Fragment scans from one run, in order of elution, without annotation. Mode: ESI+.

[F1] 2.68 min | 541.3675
Low abundance, up to 10%: m/z 149.073, 217.019, 239.150, 452.306
Less abundant, 10 to 30%: m/z 334.274, 413.324, 413.397, 452.397, 541.371
Abundant, over 30%: m/z 411.304, 435.371, 523.358

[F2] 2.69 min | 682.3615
Low abundance, up to 10%: m/z 413.328, 452.399, 541.261, 541.362, 541.393, 622.043
Less abundant, 10 to 30%: m/z 523.360, 682.369
Abundant, over 30%: m/z 411.306, 659.290

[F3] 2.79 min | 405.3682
Low abundance, up to 10%: m/z 149.138, 211.031
Less abundant, 10 to 30%: m/z 195.034, 283.265
Abundant, over 30%: m/z 59.063, 247.241, 265.253, 339.290, 357.303

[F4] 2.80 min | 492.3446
Abundant, over 30%: m/z 311.296, 430.391, 492.347

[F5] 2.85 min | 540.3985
Low abundance, up to 10%: m/z 184.073, 327.204, 449.244
Less abundant, 10 to 30%: m/z 510.295
Abundant, over 30%: m/z 510.394, 540.394

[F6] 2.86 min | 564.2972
Low abundance, up to 10%: m/z 327.204
Less abundant, 10 to 30%: m/z 443.224, 510.395, 540.449
Abundant, over 30%: m/z 461.235, 504.278, 540.398, 564.298

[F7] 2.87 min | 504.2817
Low abundance, up to 10%: m/z 161.963, 179.973, 254.013, 405.201, 475.246, 479.249
Less abundant, 10 to 30%: m/z 443.227
Abundant, over 30%: m/z 461.234, 504.280

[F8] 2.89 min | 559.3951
Low abundance, up to 10%: m/z 184.075, 186.078, 195.037, 219.973, 385.281, 443.226, 459.325, 461.224, 479.243, 499.226, 501.286, 504.339, 509.407, 526.345
Less abundant, 10 to 30%: m/z 59.063, 327.202, 461.242
Abundant, over 30%: m/z 504.279, 526.263, 526.383, 526.431, 559.402

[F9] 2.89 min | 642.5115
Low abundance, up to 10%: m/z 177.108, 443.215, 461.234, 504.440, 526.235, 526.294, 559.472, 560.363
Less abundant, 10 to 30%: m/z 327.208, 504.279, 526.268, 526.377, 526.431, 559.263, 559.317, 625.485
Abundant, over 30%: m/z 559.411, 642.518

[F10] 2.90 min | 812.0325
Low abundance, up to 10%: m/z 504.278, 515.901, 526.383, 558.177, 559.444, 616.182, 625.488, 642.401, 642.459
Less abundant, 10 to 30%: m/z 441.987, 559.414, 812.041
Abundant, over 30%: m/z 617.181, 618.007, 618.186, 642.519

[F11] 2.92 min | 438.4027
Low abundance, up to 10%: m/z 89.062, 133.089, 149.022, 177.110, 196.147, 220.973, 227.203, 239.128, 262.985, 303.232
Less abundant, 10 to 30%: m/z 151.099, 303.175, 303.264, 303.288, 421.374
Abundant, over 30%: m/z 59.063, 239.150, 421.353

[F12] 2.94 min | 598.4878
Low abundance, up to 10%: m/z 445.268, 581.466
Less abundant, 10 to 30%: m/z 184.073, 488.310, 520.378, 598.492
Abundant, over 30%: m/z 538.389

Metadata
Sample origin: Rattus norvegicus
Preparation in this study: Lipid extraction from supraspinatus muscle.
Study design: Rats received bilateral rotator cuff tears of the supraspinatus muscle. Muscle lipidomes were profiled at 0, 10, 30 and 60 days after surgery to follow changes over time.
Setting: right shoulder
Material: supraspinatus muscle
Time: 10 days after surgery
Health: rotator cuff tear
Dataset: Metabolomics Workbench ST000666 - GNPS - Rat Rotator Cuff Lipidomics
